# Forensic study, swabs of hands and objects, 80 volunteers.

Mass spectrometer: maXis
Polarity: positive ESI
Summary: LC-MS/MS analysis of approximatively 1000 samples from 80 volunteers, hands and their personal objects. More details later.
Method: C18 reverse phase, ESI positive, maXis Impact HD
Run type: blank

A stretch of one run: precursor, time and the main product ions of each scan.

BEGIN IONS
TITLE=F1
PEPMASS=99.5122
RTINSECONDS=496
88.002 100
89.004 40
92.950 44
97.009 44
END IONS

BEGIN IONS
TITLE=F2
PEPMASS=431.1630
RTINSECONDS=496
116.055 39
137.055 33
157.992 37
172.117 70
175.121 28
185.926 44
186.996 36
194.957 42
215.999 39
226.944 39
227.073 100
228.075 37
247.083 44
254.989 51
266.931 30
318.878 31
362.929 42
362.963 47
369.208 41
387.763 36
391.313 32
429.113 41
END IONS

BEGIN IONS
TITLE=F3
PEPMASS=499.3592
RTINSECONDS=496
177.108 21
184.890 24
237.182 32
242.846 19
246.141 30
254.139 33
270.790 22
283.173 28
315.239 28
320.983 25
359.197 24
367.187 19
405.738 22
408.984 25
411.049 29
421.190 20
423.290 24
435.263 23
455.092 22
460.404 30
496.593 46
499.360 100
END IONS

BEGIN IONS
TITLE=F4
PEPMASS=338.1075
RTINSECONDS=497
89.059 48
148.100 50
182.876 40
184.865 45
197.220 43
222.899 47
308.897 34
319.265 31
321.307 46
322.656 52
325.827 8
331.297 32
335.675 20
336.108 44
338.106 100
END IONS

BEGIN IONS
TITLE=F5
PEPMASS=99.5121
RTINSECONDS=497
79.995 66
84.948 56
88.002 96
93.015 34
97.008 100
98.009 89
END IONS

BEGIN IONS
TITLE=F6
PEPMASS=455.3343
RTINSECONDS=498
142.090 16
168.041 14
184.887 11
196.955 17
198.867 13
218.745 12
284.050 15
284.814 12
286.807 15
304.237 14
304.948 12
351.891 16
367.263 10
391.750 11
409.338 14
410.863 11
413.329 17
414.251 12
414.668 14
415.267 10
453.796 18
455.333 100
END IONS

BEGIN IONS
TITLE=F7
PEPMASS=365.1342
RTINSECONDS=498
104.014 15
160.989 20
168.041 20
217.049 12
220.017 17
242.849 15
278.814 26
279.784 16
290.895 18
320.866 11
321.254 22
337.199 23
347.331 25
349.197 17
363.293 10
365.135 100
END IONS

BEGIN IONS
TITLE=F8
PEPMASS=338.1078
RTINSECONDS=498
125.038 41
132.989 18
146.982 33
151.090 44
154.998 35
182.871 21
183.126 10
219.979 27
224.835 29
234.904 18
242.846 14
278.897 31
316.918 12
338.111 100
END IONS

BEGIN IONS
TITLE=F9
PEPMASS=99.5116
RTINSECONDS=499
76.949 27
79.022 12
87.003 49
88.005 54
97.007 100
END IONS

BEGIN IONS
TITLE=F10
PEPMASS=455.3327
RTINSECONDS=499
95.081 22
126.045 27
145.098 15
184.884 20
194.086 21
219.982 25
233.158 32
285.106 13
301.134 18
307.104 28
308.806 20
309.180 20
312.260 17
320.862 22
323.198 30
350.878 22
390.221 18
413.266 23
413.854 27
415.186 15
446.121 33
455.332 100
END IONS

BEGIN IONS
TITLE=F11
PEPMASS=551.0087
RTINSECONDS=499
80.947 82
95.012 100
114.141 100
137.961 83
179.073 89
190.896 78
276.003 78
294.193 82
305.128 86
321.942 85
324.139 86
345.902 77
421.484 86
431.488 80
528.986 80
531.161 91
532.078 83
535.481 77
536.991 88
540.507 91
548.309 80
548.648 99
END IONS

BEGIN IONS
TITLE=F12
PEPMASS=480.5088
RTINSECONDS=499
82.997 30
90.971 36
165.017 25
167.033 32
204.096 40
223.109 20
227.061 28
251.127 9
256.263 14
257.263 41
300.810 36
314.188 43
332.184 12
337.093 52
345.052 21
363.747 17
380.934 28
400.239 20
415.186 26
436.072 32
453.012 26
480.514 100
END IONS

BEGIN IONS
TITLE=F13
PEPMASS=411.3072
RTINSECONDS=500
83.021 15
116.048 11
155.107 10
161.020 11
172.124 27
173.109 12
183.142 12
185.986 9
193.928 15
204.080 12
204.184 4
238.842 12
286.959 13
301.953 8
304.355 16
351.187 9
353.273 8
359.257 14
360.332 16
376.351 10
388.287 13
411.306 100
END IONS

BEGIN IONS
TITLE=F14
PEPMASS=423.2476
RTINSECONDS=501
113.963 54
146.982 68
160.990 58
175.008 90
187.026 59
189.007 58
201.046 54
219.994 60
239.060 70
284.841 60
335.151 54
335.213 55
337.157 64
341.182 55
359.235 59
360.204 62
374.229 65
377.223 88
378.216 54
379.199 83
395.244 61
421.232 100
END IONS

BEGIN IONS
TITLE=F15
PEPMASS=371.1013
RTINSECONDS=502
164.915 50
184.883 56
193.079 43
208.062 51
226.103 43
250.968 53
285.010 100
299.058 53
302.139 53
311.295 64
324.318 57
329.241 54
354.311 45
355.076 83
355.128 47
356.053 50
356.078 41
357.073 46
369.263 68
369.278 80
369.335 44
371.099 56
END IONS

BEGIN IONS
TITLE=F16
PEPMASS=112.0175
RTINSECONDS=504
88.004 27
89.002 19
96.889 23
96.977 29
97.010 48
98.009 44
99.002 31
100.015 97
100.957 18
101.010 100
101.874 20
102.011 23
106.012 35
107.010 20
109.020 84
109.105 10
110.017 60
112.017 27
END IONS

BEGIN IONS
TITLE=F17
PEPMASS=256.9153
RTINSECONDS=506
95.017 52
100.957 59
113.029 43
115.970 72
126.963 40
128.958 63
139.982 100
141.979 39
158.074 69
171.101 50
171.976 37
174.853 45
204.014 52
212.905 51
224.031 58
224.102 37
233.903 56
237.216 61
241.225 43
243.888 58
251.910 55
256.919 38
END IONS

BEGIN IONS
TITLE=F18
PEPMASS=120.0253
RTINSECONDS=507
100.017 100
108.018 88
114.982 67
END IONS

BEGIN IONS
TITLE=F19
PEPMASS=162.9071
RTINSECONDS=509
116.972 56
117.981 33
132.969 14
144.957 35
162.907 100
END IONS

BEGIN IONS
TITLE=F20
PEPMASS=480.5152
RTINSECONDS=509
128.151 21
133.084 26
139.078 21
164.905 22
173.083 24
184.882 18
211.128 36
251.995 16
284.751 16
328.031 20
337.101 19
352.829 29
353.224 18
362.305 23
365.023 22
426.499 16
432.874 21
434.409 21
441.327 18
446.231 16
478.511 17
480.511 100
END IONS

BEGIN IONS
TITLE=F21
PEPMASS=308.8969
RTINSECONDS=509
151.112 73
162.907 97
185.149 81
242.837 51
243.919 94
244.982 63
261.892 70
272.865 65
273.072 70
307.144 65
307.220 100
END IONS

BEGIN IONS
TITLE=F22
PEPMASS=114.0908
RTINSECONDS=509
96.936 22
114.092 100
END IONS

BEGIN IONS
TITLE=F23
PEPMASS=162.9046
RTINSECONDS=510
94.065 54
130.017 53
135.975 46
162.907 100
END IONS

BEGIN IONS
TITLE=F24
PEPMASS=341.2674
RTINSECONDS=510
137.129 55
162.902 52
162.919 44
163.077 48
202.133 60
255.977 27
297.301 43
300.173 30
302.903 46
307.275 29
327.170 36
339.246 42
339.341 44
341.267 100
END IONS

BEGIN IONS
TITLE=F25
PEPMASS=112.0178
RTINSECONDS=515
83.082 54
89.002 89
97.009 100
104.024 29
END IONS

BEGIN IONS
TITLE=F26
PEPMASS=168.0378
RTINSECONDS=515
92.973 34
99.079 27
127.096 25
151.019 23
168.040 100
END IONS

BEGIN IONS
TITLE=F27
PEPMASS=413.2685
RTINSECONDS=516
90.980 16
97.120 16
118.045 15
149.137 14
168.034 15
170.997 13
171.114 16
197.075 16
218.919 15
239.075 16
240.911 12
242.846 15
279.861 13
297.016 19
301.141 16
366.977 14
372.178 15
393.803 15
393.889 16
411.170 15
411.310 40
413.269 100
END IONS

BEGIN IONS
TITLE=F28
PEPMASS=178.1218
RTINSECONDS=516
148.071 29
148.097 25
153.945 25
171.945 21
178.119 100
END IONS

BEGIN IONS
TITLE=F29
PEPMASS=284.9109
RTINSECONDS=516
80.951 39
154.004 47
176.864 46
193.962 38
210.885 34
212.879 32
226.977 55
231.042 34
234.899 41
235.896 47
243.143 35
258.899 27
261.892 55
262.893 30
263.032 34
263.893 26
279.908 100
283.092 37
283.179 25
283.243 27
283.283 46
284.911 28
END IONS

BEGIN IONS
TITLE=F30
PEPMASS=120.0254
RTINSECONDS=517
90.943 35
114.996 100
117.940 67
END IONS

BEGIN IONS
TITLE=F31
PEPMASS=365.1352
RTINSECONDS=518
130.846 43
204.895 29
211.972 30
221.989 29
229.184 34
263.222 49
274.055 38
298.876 26
299.038 48
299.189 36
306.147 32
319.138 45
320.866 29
344.093 35
347.316 26
363.266 23
365.131 100
END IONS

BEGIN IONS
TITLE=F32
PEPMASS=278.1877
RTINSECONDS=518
115.056 45
126.161 16
148.984 34
151.137 24
178.082 52
191.090 48
205.094 32
208.886 30
221.986 26
233.128 41
234.173 47
242.923 33
254.897 42
261.194 49
276.218 59
278.185 100
END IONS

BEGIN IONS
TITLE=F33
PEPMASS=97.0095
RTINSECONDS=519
78.209 100
END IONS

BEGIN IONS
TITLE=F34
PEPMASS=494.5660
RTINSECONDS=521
104.008 12
127.145 10
157.024 13
184.899 9
190.917 11
196.868 15
227.775 9
288.847 10
332.025 12
355.184 10
381.781 9
393.309 12
394.386 10
413.317 12
428.171 12
439.858 11
449.393 9
455.105 9
481.730 9
487.809 10
491.857 13
494.566 100
END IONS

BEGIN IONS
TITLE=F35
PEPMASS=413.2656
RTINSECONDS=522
107.964 26
116.972 30
172.132 50
186.941 33
197.066 38
211.075 22
219.019 26
229.039 25
230.100 31
253.145 30
284.814 25
300.803 19
313.885 34
326.825 33
351.194 23
353.228 33
366.988 47
371.163 22
407.807 31
411.305 89
411.367 38
413.271 100
END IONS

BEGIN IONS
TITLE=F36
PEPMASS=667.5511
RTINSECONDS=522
109.059 37
158.960 30
189.043 39
206.114 32
233.034 35
284.807 35
321.175 36
343.035 33
351.787 32
369.930 41
374.864 29
428.228 34
443.739 34
447.718 32
454.761 31
513.061 41
579.595 38
624.073 43
624.386 35
625.972 33
665.587 33
667.558 100
END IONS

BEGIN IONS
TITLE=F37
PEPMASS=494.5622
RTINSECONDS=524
161.115 15
184.881 12
186.887 13
225.739 11
242.285 11
246.814 14
263.805 12
277.819 11
327.041 11
334.328 13
337.104 12
346.782 11
362.917 13
417.932 14
425.185 13
448.820 12
451.207 12
455.121 15
457.316 13
466.794 13
467.305 15
494.566 100
END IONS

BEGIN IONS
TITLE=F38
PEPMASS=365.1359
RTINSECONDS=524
80.949 16
98.986 23
101.075 25
151.095 20
158.952 21
168.031 25
181.882 15
184.888 22
197.080 22
198.089 15
213.215 17
226.953 20
244.857 21
263.041 14
280.805 20
296.862 23
305.104 20
315.981 26
326.035 19
347.319 21
363.269 20
365.135 100
END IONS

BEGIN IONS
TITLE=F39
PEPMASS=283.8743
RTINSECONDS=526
80.950 40
116.966 46
149.132 36
192.866 38
197.233 47
210.879 51
211.992 57
216.923 36
223.094 38
231.973 50
233.899 39
233.919 50
234.892 41
238.875 37
243.891 100
261.892 59
262.883 66
263.883 32
278.061 37
279.911 40
282.146 32
282.220 41
END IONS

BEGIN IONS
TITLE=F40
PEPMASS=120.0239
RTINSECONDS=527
110.073 31
112.019 100
115.981 87
116.971 76
END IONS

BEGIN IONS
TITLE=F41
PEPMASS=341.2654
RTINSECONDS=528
84.080 10
136.079 18
164.073 25
195.957 36
203.049 15
212.879 17
240.220 9
251.954 31
274.190 20
275.973 18
284.817 21
317.003 21
339.290 19
339.338 18
341.263 100
END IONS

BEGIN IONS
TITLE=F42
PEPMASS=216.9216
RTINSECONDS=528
80.951 74
90.977 64
91.986 63
105.036 59
133.931 54
141.985 100
158.933 67
174.070 75
199.139 58
201.105 68
205.122 47
215.077 30
215.112 58
END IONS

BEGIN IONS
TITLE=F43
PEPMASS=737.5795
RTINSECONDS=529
174.062 53
197.155 50
245.159 50
273.094 57
324.289 56
325.970 50
365.987 68
393.234 64
430.923 49
444.350 68
445.768 57
464.863 52
543.348 56
570.153 59
655.827 56
679.439 63
700.481 50
732.011 55
735.182 55
735.637 100
735.681 86
735.733 55
END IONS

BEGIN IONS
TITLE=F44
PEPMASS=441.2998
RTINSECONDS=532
90.969 22
141.091 16
158.935 14
162.912 19
182.145 19
215.010 21
226.944 18
237.026 14
240.087 19
306.902 24
310.867 18
315.152 22
325.314 15
343.908 19
352.786 22
357.202 17
361.203 18
375.972 25
389.160 19
399.217 21
439.394 18
441.297 100
END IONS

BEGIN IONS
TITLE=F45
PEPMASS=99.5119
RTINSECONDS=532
74.936 36
76.936 34
86.064 48
88.007 45
89.012 27
94.944 24
96.084 39
97.008 100
98.011 37
END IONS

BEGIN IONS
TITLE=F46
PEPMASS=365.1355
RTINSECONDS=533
121.095 44
125.042 61
141.162 53
158.957 36
169.027 29
197.052 79
217.037 41
226.948 36
227.963 37
229.117 32
239.228 61
265.254 28
265.280 44
278.873 29
294.940 44
296.009 46
319.194 28
331.137 29
344.660 51
347.286 39
363.193 40
365.132 100
END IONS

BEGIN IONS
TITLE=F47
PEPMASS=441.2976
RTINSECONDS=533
188.098 17
216.894 16
216.917 18
226.959 16
243.937 16
251.193 12
260.834 16
277.103 15
308.862 16
315.154 14
317.151 16
327.231 13
354.416 15
357.157 15
383.005 16
387.155 19
395.306 14
421.830 18
431.294 13
432.806 23
439.390 16
441.292 100
END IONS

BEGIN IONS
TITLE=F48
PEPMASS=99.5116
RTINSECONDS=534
74.939 67
84.944 46
97.011 100
98.009 51
END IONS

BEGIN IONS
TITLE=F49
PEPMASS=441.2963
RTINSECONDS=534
107.972 70
175.126 69
178.985 64
184.889 64
186.884 69
237.001 57
260.891 76
265.166 60
272.897 61
279.913 73
298.769 70
309.215 73
313.976 60
315.153 71
315.203 89
351.197 100
373.234 74
380.709 64
388.126 54
399.208 56
421.295 83
438.498 67
END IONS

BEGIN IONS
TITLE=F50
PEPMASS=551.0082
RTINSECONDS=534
177.110 85
184.878 66
222.898 61
226.962 49
236.894 56
270.237 57
297.910 55
298.343 72
307.919 52
346.797 57
347.849 63
373.298 58
394.883 51
414.205 52
441.371 61
465.673 57
508.545 64
527.990 65
537.990 100
539.490 82
548.603 74
548.848 65
END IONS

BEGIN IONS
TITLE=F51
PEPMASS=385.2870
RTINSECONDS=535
95.085 43
111.080 46
118.967 33
129.053 33
172.145 32
175.871 24
196.948 29
207.025 35
208.972 40
209.087 33
239.081 37
245.087 47
247.055 31
265.244 40
311.151 35
311.189 36
324.342 29
345.188 39
353.309 24
383.211 40
383.341 48
385.285 100
END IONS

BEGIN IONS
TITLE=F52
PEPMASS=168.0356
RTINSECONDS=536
82.027 41
109.073 51
114.062 49
124.086 33
142.082 38
151.006 70
168.036 100
END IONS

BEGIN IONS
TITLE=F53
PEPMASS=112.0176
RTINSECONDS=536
79.001 19
88.003 25
89.007 18
94.901 18
97.010 100
98.008 25
99.007 18
99.945 17
100.014 68
100.955 16
101.011 21
106.013 18
107.011 20
108.015 19
108.953 23
109.017 80
110.015 99
112.016 16
END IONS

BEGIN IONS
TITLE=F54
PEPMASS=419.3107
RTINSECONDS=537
85.099 37
86.104 20
90.973 27
127.149 74
128.147 27
149.026 100
168.036 37
184.889 32
188.125 31
209.001 21
216.938 30
226.945 22
261.107 26
269.039 22
275.157 29
288.081 24
294.186 45
354.128 38
369.376 38
405.313 23
417.128 24
417.246 26
END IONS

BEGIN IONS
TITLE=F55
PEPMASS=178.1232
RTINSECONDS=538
111.051 13
119.045 19
136.067 18
137.024 10
137.924 13
148.974 14
161.972 13
173.915 14
178.124 100
END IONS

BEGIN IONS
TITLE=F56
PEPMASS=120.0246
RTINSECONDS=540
118.967 100
119.080 15
119.973 40
120.104 46
END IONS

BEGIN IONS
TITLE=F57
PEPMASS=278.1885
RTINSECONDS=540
80.945 15
184.900 15
192.077 28
201.121 17
216.101 31
233.133 20
233.990 16
243.037 13
256.065 5
278.187 100
END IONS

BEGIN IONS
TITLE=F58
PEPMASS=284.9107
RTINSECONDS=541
90.976 36
100.076 33
126.961 25
158.983 30
168.033 34
197.122 29
200.944 33
204.869 36
215.806 40
215.888 29
216.917 27
217.011 25
218.922 31
228.895 33
232.879 35
239.145 25
239.884 30
243.897 42
253.910 36
261.900 100
279.902 39
284.911 27
END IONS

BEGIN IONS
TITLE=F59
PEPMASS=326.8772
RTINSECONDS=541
82.950 58
90.975 100
135.000 39
158.820 42
158.962 57
179.102 51
189.054 40
204.869 37
233.907 48
234.940 33
253.904 51
261.914 49
263.031 43
271.969 52
281.902 56
284.928 54
288.108 38
291.186 31
309.260 75
325.203 42
325.264 86
325.317 26
END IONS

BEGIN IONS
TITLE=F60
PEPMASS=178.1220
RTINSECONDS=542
136.931 21
138.099 30
158.072 23
161.967 25
178.120 100
END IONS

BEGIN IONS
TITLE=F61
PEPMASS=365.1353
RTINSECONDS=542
168.994 25
177.084 25
184.887 24
205.131 23
224.999 24
253.882 27
254.884 27
262.217 29
264.132 34
265.248 40
280.157 28
293.148 25
297.232 24
312.201 22
321.133 22
324.870 28
333.167 31
347.313 33
355.185 24
362.184 27
363.255 45
365.134 100
END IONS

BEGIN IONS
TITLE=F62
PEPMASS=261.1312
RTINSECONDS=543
161.805 39
191.057 27
193.154 44
194.973 20
233.153 49
238.876 39
242.156 30
259.116 21
261.128 100
END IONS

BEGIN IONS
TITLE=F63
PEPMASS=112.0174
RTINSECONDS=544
88.004 22
89.000 21
91.010 25
97.008 57
98.007 31
100.013 100
101.011 33
105.067 26
106.013 25
107.009 24
109.019 24
109.049 25
110.018 29
110.146 7
112.019 27
END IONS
